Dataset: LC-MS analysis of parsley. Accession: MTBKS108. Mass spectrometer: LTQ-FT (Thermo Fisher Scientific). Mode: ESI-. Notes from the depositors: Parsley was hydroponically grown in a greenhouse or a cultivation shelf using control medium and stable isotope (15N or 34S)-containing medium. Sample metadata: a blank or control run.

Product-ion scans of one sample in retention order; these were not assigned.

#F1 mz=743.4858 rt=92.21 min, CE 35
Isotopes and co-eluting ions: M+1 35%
vs (70-100%): 680.992 | s (30-70%): 508.303, 509.381 | m (10-30%): 507.383 | w (0-10%): 255.215, 279.304, 280.182, 413.441, 483.432, 493.828, 661.122, 701.133, 701.737, 709.490, 725.169, 727.238

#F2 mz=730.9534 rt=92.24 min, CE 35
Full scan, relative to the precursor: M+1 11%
vs (70-100%): 711.973, 712.839, 713.451 | s (30-70%): 281.095, 330.989, 363.267, 430.960, 581.154, 687.339, 714.173 | m (10-30%): 279.295, 383.219, 414.923, 419.050, 450.316, 531.318, 632.317, 663.867, 668.859, 686.192, 709.958, 711.111

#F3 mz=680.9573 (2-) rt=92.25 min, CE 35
vs (70-100%): 662.656 | s (30-70%): 636.159 | m (10-30%): 279.276, 280.964, 331.105, 369.422, 377.268, 380.493, 381.198, 401.155, 431.046, 451.502, 538.427, 620.716, 623.698, 634.550, 635.157, 637.478, 643.560, 647.664, 663.654, 993.124

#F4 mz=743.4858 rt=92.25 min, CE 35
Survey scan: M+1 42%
vs (70-100%): 680.984 | s (30-70%): 508.345 | m (10-30%): 507.071, 509.422 | w (0-10%): 255.311, 281.091, 413.232, 414.379, 488.305, 490.233, 601.147, 699.299, 701.022, 701.795, 707.653, 725.086, 726.936, 728.165, 729.951

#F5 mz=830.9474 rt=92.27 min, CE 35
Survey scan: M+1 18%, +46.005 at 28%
vs (70-100%): 631.045 | s (30-70%): 241.212, 380.974, 568.667, 577.720, 756.660, 762.135, 764.789, 770.431, 786.985, 788.791, 790.946, 796.493, 811.144 | m (10-30%): 342.107, 391.440, 500.842, 520.622, 553.529, 601.523, 743.594, 747.217

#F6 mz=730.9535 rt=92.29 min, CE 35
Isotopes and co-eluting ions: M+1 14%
vs (70-100%): 479.177, 684.259, 713.089 | s (30-70%): 281.035, 331.041, 339.993, 431.119, 670.891, 685.497, 695.625, 711.013 | m (10-30%): 268.971, 318.965, 476.904, 480.952, 581.044, 613.580, 686.227, 688.239, 694.145, 709.866, 715.372

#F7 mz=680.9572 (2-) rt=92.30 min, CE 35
vs (70-100%): 662.771 | s (30-70%): 635.538, 636.534, 645.399, 663.579 | m (10-30%): 259.182, 275.227, 280.918, 349.966, 381.182, 387.386, 423.275, 428.852, 431.088, 493.395, 563.764, 564.513, 567.740, 583.531, 592.383, 610.467, 637.452

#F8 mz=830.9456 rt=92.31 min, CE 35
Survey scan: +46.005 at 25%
vs (70-100%): 681.009, 812.706 | s (30-70%): 331.164, 381.331, 481.297, 530.990, 577.351, 579.203, 758.414, 762.174, 770.888, 783.148, 788.764, 792.232, 794.711, 813.916 | m (10-30%): 281.093, 745.557, 757.482, 790.996, 793.566, 804.644

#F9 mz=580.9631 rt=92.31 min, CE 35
vs (70-100%): 562.444 | s (30-70%): 281.063, 536.448, 563.554 | m (10-30%): 219.112, 319.159, 327.192, 330.962, 354.966, 381.141, 424.344, 464.656, 491.273, 518.439, 519.553, 521.681, 534.416, 535.159, 537.333, 553.520, 561.183 | w (0-10%): 527.155

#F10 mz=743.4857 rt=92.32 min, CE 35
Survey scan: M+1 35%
vs (70-100%): 681.016 | s (30-70%): 508.322, 509.360 | m (10-30%): 507.182 | w (0-10%): 253.283, 256.101, 413.423, 414.497, 519.534, 601.337, 691.335, 699.309, 701.183, 724.971, 727.603, 729.809

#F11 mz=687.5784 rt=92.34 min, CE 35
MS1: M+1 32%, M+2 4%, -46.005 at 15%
vs (70-100%): 641.639 | m (10-30%): 669.377 | w (0-10%): 281.160, 340.744, 387.412, 445.372, 625.291, 651.443, 666.925, 670.393

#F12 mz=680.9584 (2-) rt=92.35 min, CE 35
vs (70-100%): 662.649 | s (30-70%): 621.348, 661.067, 663.753 | m (10-30%): 255.490, 275.369, 331.046, 351.005, 381.044, 423.810, 437.475, 506.223, 572.635, 584.199, 607.262, 607.987, 617.602, 618.683, 619.476, 634.306, 636.446, 637.286

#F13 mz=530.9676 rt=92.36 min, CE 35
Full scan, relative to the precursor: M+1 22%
vs (70-100%): 269.011, 280.989, 331.103, 512.536 | s (30-70%): 468.052, 471.387, 495.294, 511.768, 513.349, 523.010 | m (10-30%): 168.951, 198.950, 273.252, 381.063, 399.041, 445.534, 476.912, 479.287, 484.180, 496.098, 497.570, 515.202

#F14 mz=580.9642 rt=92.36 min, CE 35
vs (70-100%): 563.525 | s (30-70%): 380.944, 537.339, 561.079, 562.489 | m (10-30%): 169.092, 270.996, 281.127, 330.943, 431.101, 494.425, 495.181, 517.988, 519.754, 520.474, 522.196, 523.289, 533.997, 535.248, 536.441, 547.490, 552.328

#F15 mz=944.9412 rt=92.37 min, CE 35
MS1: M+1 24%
vs (70-100%): 880.914 | m (10-30%): 901.023, 926.517 | w (0-10%): 400.331, 620.223, 743.729, 747.128, 803.689, 876.544, 887.013, 888.359, 896.633, 898.699, 905.145, 925.049, 927.354

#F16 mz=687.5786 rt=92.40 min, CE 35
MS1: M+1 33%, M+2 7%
vs (70-100%): 641.644 | w (0-10%): 355.072, 618.926, 641.036, 643.828, 651.403, 667.156, 669.270, 669.935

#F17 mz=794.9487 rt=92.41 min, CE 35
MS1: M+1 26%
vs (70-100%): 730.891 | m (10-30%): 748.646 | w (0-10%): 538.405, 710.339, 747.996, 751.569, 774.989, 776.786

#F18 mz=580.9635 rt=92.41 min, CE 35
vs (70-100%): 534.598, 537.370, 563.511 | s (30-70%): 381.032, 431.113, 521.743, 536.328, 562.429 | m (10-30%): 280.944, 319.085, 331.026, 353.385, 368.174, 409.463, 437.060, 439.342, 510.395, 513.032, 523.628, 539.617, 551.340, 561.179

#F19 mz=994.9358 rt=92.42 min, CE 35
vs (70-100%): 930.991 | m (10-30%): 718.190, 794.702, 886.442, 948.278, 950.891, 975.025, 976.276 | w (0-10%): 476.278, 655.584, 743.241, 754.854, 909.856, 926.868, 957.140, 976.973, 977.910

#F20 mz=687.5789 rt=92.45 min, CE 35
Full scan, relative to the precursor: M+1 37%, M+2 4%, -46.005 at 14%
vs (70-100%): 641.622 | w (0-10%): 328.876, 357.390, 543.393, 567.381, 619.567, 643.575, 645.970, 651.281, 666.983, 669.537, 670.438, 671.247, 672.266

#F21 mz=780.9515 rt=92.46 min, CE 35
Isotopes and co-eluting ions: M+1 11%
vs (70-100%): 762.491 | s (30-70%): 331.073, 481.018, 507.362, 734.587 | m (10-30%): 268.942, 281.213, 520.498, 538.311, 581.247, 650.708, 708.478, 712.483, 720.666, 736.433, 737.576, 740.972, 750.174 | w (0-10%): 315.046, 628.783, 690.609, 763.368

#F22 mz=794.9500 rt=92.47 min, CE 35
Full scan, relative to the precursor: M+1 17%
vs (70-100%): 730.986 | m (10-30%): 748.422 | w (0-10%): 750.894

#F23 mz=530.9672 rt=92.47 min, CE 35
vs (70-100%): 513.154 | s (30-70%): 485.282, 512.375 | m (10-30%): 269.061, 281.152, 331.111, 381.079, 417.228, 463.023, 487.412, 504.492, 515.204, 521.921 | w (0-10%): 177.144, 256.283, 308.066, 389.135, 434.425, 445.454, 463.801, 476.420, 514.081

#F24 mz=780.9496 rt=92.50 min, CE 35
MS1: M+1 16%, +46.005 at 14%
vs (70-100%): 762.656 | s (30-70%): 737.475, 744.865 | m (10-30%): 330.731, 369.147, 431.256, 522.473, 526.880, 531.195, 567.286, 711.749, 712.702, 716.878, 721.464, 728.568, 742.554, 750.425, 760.626, 763.706 | w (0-10%): 606.346, 700.964, 747.648

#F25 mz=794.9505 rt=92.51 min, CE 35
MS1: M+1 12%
vs (70-100%): 731.013 | m (10-30%): 748.571 | w (0-10%): 775.024, 776.288

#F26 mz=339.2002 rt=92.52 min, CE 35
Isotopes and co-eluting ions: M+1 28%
vs (70-100%): 183.051 | s (30-70%): 295.219, 321.224 | w (0-10%): 170.039, 173.136, 184.144, 197.888, 199.089, 207.001, 225.149, 227.166, 239.079, 254.039, 271.165, 277.283, 279.324, 281.245, 294.296, 296.873, 310.890, 311.771, 323.312

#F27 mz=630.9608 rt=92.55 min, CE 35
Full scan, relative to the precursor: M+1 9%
vs (70-100%): 381.064, 612.455, 613.426 | s (30-70%): 269.107, 331.001, 430.666, 431.315, 460.349, 558.395, 584.321, 594.531 | m (10-30%): 257.138, 281.271, 335.380, 456.712, 465.535, 535.317, 556.411, 585.472, 587.811, 591.290, 596.370

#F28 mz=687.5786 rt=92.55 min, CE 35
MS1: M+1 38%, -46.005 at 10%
vs (70-100%): 642.727 | m (10-30%): 641.445, 670.410, 671.635 | w (0-10%): 327.208, 338.874, 481.182, 516.660, 524.638, 559.029, 560.271, 575.313, 597.038, 601.278, 605.033, 626.639, 627.771, 628.996, 658.377, 668.788, 673.388, 678.817

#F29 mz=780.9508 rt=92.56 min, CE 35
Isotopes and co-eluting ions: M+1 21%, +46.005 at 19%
vs (70-100%): 762.570 | m (10-30%): 331.037, 581.296, 680.388, 721.148, 737.615, 743.044, 744.386, 752.920, 763.507 | w (0-10%): 281.022, 480.921, 512.989, 531.072, 677.084, 683.066, 692.545, 693.969, 696.357, 707.582, 711.172, 750.537

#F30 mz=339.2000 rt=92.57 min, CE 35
vs (70-100%): 182.954 | s (30-70%): 295.318, 321.274 | w (0-10%): 170.073, 183.900, 197.062, 198.103, 225.069, 241.141, 255.319, 267.215, 271.180, 277.313, 279.296, 281.157, 296.123, 320.190

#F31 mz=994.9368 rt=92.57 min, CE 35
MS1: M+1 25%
vs (70-100%): 930.927 | m (10-30%): 731.863, 890.871, 946.685, 974.746 | w (0-10%): 285.345, 455.272, 502.410, 611.405, 694.538, 734.044, 764.088, 815.101, 884.951, 920.588, 936.680, 951.165, 960.283, 976.562

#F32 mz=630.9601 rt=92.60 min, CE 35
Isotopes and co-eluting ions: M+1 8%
vs (70-100%): 280.919, 430.909, 587.685, 613.470 | s (30-70%): 319.027, 331.080, 369.194, 380.978, 569.517, 573.138, 584.530, 585.609, 597.240 | m (10-30%): 253.286, 269.108, 403.441, 481.128, 542.298, 556.247, 594.436, 611.897, 612.541

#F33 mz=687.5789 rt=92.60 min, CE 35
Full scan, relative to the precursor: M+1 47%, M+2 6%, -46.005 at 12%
vs (70-100%): 642.612 | m (10-30%): 670.096 | w (0-10%): 264.233, 352.655, 376.245, 393.193, 416.046, 463.093, 527.458, 553.358, 556.032, 581.455, 591.306, 606.320, 627.081, 632.365, 643.564, 644.371, 668.984, 672.059, 672.773

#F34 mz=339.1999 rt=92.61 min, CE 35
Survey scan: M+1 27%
vs (70-100%): 182.987, 321.229 | s (30-70%): 295.251 | m (10-30%): 183.975, 198.033, 275.241, 277.301 | w (0-10%): 170.133, 197.015, 214.962, 239.074, 253.253, 255.311, 267.118, 271.132, 281.258, 293.364, 309.304, 323.349

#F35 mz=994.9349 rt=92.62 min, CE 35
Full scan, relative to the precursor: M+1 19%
vs (70-100%): 930.991 | m (10-30%): 890.698, 950.921, 954.872, 975.101, 976.464 | w (0-10%): 411.470, 490.498, 546.673, 602.250, 665.220, 665.915, 801.111, 851.018, 866.672, 874.302, 889.272, 934.188, 951.669, 978.295

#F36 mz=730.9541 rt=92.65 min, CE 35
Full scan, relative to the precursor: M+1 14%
vs (70-100%): 684.021, 710.494 | s (30-70%): 281.046, 310.018, 319.081, 331.026, 381.098, 530.835, 581.035, 617.330, 634.456, 665.326, 674.126, 685.260, 712.281 | m (10-30%): 279.166, 444.267, 654.502, 669.438, 687.645, 712.979, 721.244

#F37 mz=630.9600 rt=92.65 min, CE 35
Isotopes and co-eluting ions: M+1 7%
vs (70-100%): 281.062, 612.746 | s (30-70%): 319.104, 330.960, 381.165, 431.055, 584.127, 585.180, 587.456 | m (10-30%): 219.058, 273.161, 297.308, 300.036, 335.076, 358.779, 480.948, 527.762, 555.633, 575.194, 586.688, 601.766, 613.799

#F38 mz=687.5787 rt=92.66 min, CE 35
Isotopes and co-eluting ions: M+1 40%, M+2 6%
vs (70-100%): 642.733 | m (10-30%): 670.117 | w (0-10%): 462.477, 581.251, 609.354, 623.854, 625.280, 626.383, 638.502, 644.465, 648.902, 665.933, 670.982, 672.430

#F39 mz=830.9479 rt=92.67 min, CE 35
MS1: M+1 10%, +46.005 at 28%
vs (70-100%): 787.179 | s (30-70%): 255.148, 570.201, 681.196, 776.560, 784.488, 795.366, 812.313, 813.794 | m (10-30%): 331.081, 369.021, 391.119, 506.810, 531.167, 553.112, 631.476, 763.878, 767.254, 789.145, 791.337, 792.448, 815.478

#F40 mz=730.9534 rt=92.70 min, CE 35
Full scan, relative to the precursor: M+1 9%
vs (70-100%): 268.757, 280.973, 331.033, 710.458, 712.640 | s (30-70%): 279.232, 381.043, 431.247, 475.045, 531.145, 579.538, 580.975, 582.226, 593.526, 603.374, 685.141, 694.231, 707.776, 713.349, 714.046 | m (10-30%): 695.746, 711.107

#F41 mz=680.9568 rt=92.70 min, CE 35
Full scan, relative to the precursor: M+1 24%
vs (70-100%): 381.085, 634.804, 662.055, 662.945 | s (30-70%): 280.128, 430.980, 509.463, 577.639, 621.495, 622.700, 637.228 | m (10-30%): 362.257, 369.002, 429.154, 483.373, 494.167, 503.332, 571.115, 607.618, 612.329, 620.141, 636.282

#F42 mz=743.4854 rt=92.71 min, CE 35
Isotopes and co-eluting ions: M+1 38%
vs (70-100%): 680.912 | s (30-70%): 508.234, 509.381 | m (10-30%): 507.242, 727.407 | w (0-10%): 279.259, 280.277, 395.449, 413.332, 414.707, 467.314, 484.342, 489.475, 574.162, 661.181, 699.013, 701.752, 705.067, 725.099, 726.114

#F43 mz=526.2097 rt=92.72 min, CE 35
vs (70-100%): 509.218 | m (10-30%): 479.875, 482.420, 507.490, 508.265 | w (0-10%): 356.042, 420.394, 423.222, 437.319, 439.333, 445.486, 448.547, 463.255, 464.349, 465.395, 466.321, 467.094, 468.352, 491.258, 494.900, 495.736, 518.169

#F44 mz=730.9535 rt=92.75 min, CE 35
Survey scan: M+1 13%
vs (70-100%): 281.072, 380.989, 530.984, 712.482 | s (30-70%): 219.209, 331.126, 332.119, 369.297, 377.401, 416.818, 463.480, 477.256, 486.458, 667.236, 684.264, 686.021, 713.450, 715.534 | m (10-30%): 319.020, 431.136, 525.459, 600.566

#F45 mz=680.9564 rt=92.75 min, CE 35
vs (70-100%): 620.304, 621.097, 637.582, 662.263 | s (30-70%): 231.031, 269.216, 275.234, 279.245, 280.859, 331.105, 381.214, 430.998, 480.985, 492.961, 553.534, 622.909, 635.127, 636.409, 645.588, 663.375, 664.857 | m (10-30%): 434.326

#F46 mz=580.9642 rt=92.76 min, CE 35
vs (70-100%): 562.711, 563.523 | s (30-70%): 381.108, 537.403 | m (10-30%): 281.022, 318.932, 328.921, 331.100, 408.316, 425.834, 457.241, 479.352, 482.402, 493.749, 506.783, 512.865, 518.670, 519.372, 520.551, 523.875, 536.684, 561.020

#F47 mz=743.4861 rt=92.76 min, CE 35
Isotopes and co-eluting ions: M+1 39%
vs (70-100%): 680.973 | s (30-70%): 507.353, 508.325, 509.380 | m (10-30%): 279.151 | w (0-10%): 255.322, 399.304, 413.361, 414.374, 415.966, 455.334, 491.284, 505.317, 658.121, 684.868, 697.170, 699.504, 709.335, 725.005, 726.474, 727.362, 731.436

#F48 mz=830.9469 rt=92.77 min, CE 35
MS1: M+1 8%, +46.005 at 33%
vs (70-100%): 280.955, 630.974, 770.784, 776.727, 813.780 | s (30-70%): 297.103, 318.782, 391.397, 529.115, 550.375, 553.279, 577.598, 581.155, 623.946, 715.856, 782.763, 784.686, 789.960, 794.700, 811.099, 812.662, 815.932

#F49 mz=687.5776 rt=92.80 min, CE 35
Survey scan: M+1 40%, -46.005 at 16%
vs (70-100%): 641.582 | w (0-10%): 499.532, 527.484, 602.981, 619.354, 625.734, 629.790, 651.392, 669.285, 671.844

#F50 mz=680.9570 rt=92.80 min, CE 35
vs (70-100%): 662.327 | s (30-70%): 331.023, 381.265, 481.062, 547.994, 592.130, 616.049, 643.000, 648.552, 662.987, 663.816 | m (10-30%): 255.303, 369.391, 423.414, 550.279, 600.617, 622.592, 626.609, 633.890, 634.615, 636.617, 660.978

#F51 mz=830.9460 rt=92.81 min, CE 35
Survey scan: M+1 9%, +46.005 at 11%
vs (70-100%): 770.208, 812.423 | s (30-70%): 581.249, 784.407, 810.844 | m (10-30%): 297.170, 381.104, 391.166, 409.263, 479.433, 482.314, 644.024, 698.303, 700.666, 702.693, 725.107, 762.307, 770.814, 772.400, 788.206, 792.807, 813.150

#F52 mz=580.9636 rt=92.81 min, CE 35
vs (70-100%): 563.571 | s (30-70%): 562.456 | m (10-30%): 281.074, 330.957, 431.076, 518.254, 518.972, 519.712, 521.383, 522.337, 534.382, 536.481, 537.446, 538.276, 539.199, 544.538, 545.282, 545.926, 564.828, 565.890 | w (0-10%): 478.571, 512.800

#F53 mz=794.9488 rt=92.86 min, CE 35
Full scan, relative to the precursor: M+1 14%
vs (70-100%): 730.999, 748.467 | w (0-10%): 750.623, 774.891

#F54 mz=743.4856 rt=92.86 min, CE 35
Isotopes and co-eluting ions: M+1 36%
vs (70-100%): 681.050 | s (30-70%): 507.200, 508.242, 509.292 | m (10-30%): 279.304 | w (0-10%): 256.314, 278.243, 281.340, 414.332, 415.299, 615.054, 665.934, 667.267, 673.362, 687.586, 701.331, 713.898, 722.872, 724.975, 726.558, 727.480, 736.360

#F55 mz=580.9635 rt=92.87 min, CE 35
vs (70-100%): 536.258, 562.646, 563.496 | s (30-70%): 331.039, 381.270, 491.357, 506.803, 521.531, 522.522, 534.659, 537.418, 560.247 | m (10-30%): 281.042, 395.150, 405.974, 496.373, 512.207, 518.140, 535.620, 544.045, 545.633, 565.630

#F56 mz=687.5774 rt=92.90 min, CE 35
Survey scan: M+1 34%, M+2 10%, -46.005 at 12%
vs (70-100%): 641.715 | m (10-30%): 641.030, 643.795, 669.456 | w (0-10%): 281.202, 415.139, 431.449, 436.357, 451.503, 495.368, 573.807, 603.321, 613.823, 627.346, 635.718, 651.684, 668.732, 670.297, 670.969, 672.298, 674.165

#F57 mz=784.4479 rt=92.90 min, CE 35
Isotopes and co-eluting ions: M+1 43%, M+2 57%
vs (70-100%): 454.117, 455.294 | s (30-70%): 749.413 | m (10-30%): 717.596, 739.231, 740.263, 766.723 | w (0-10%): 440.036, 452.777, 573.266, 601.277, 617.185, 640.664, 697.459, 701.247, 707.809, 711.258, 741.070, 762.516, 764.981, 767.336, 775.898

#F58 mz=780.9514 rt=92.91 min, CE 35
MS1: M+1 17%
vs (70-100%): 762.500 | s (30-70%): 744.506 | m (10-30%): 381.055, 431.110, 575.311, 581.231, 736.561, 737.379, 760.842, 763.668 | w (0-10%): 331.010, 447.324, 490.032, 495.187, 605.335, 688.251, 712.130, 712.947, 715.163, 720.539, 733.690, 734.565

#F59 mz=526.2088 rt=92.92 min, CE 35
vs (70-100%): 507.409, 508.962 | s (30-70%): 480.364 | m (10-30%): 463.500, 466.446, 479.513, 482.382, 490.167 | w (0-10%): 421.386, 426.313, 435.344, 437.533, 440.975, 448.231, 457.660, 465.498, 467.524, 476.991, 483.459, 495.297, 506.180, 509.739

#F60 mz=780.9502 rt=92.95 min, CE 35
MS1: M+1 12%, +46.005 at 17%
vs (70-100%): 762.377 | m (10-30%): 431.015, 734.425, 736.518, 750.620 | w (0-10%): 419.087, 480.841, 537.961, 629.849, 676.998, 678.723, 696.729, 719.370, 719.985, 722.481, 727.051, 737.934, 746.265, 752.633, 754.003, 761.217, 763.274

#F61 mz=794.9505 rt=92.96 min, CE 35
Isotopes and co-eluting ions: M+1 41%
vs (70-100%): 730.907 | m (10-30%): 748.468 | w (0-10%): 539.205, 690.945, 721.154, 776.510

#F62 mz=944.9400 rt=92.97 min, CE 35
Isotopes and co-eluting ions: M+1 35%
vs (70-100%): 880.885 | s (30-70%): 925.036, 926.828 | m (10-30%): 816.196 | w (0-10%): 402.929, 427.391, 612.299, 614.090, 635.762, 681.110, 801.235, 855.090, 856.798, 864.964, 874.093, 884.909, 898.638, 900.958, 903.376, 913.982, 915.464

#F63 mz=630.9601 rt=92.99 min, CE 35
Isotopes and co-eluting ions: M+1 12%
vs (70-100%): 281.023, 381.080, 583.965, 613.396 | s (30-70%): 331.067, 431.199, 487.227, 585.296, 594.194, 612.300 | m (10-30%): 218.951, 419.028, 424.312, 456.357, 461.081, 502.344, 507.140, 511.343, 524.257, 570.570, 586.560, 587.611
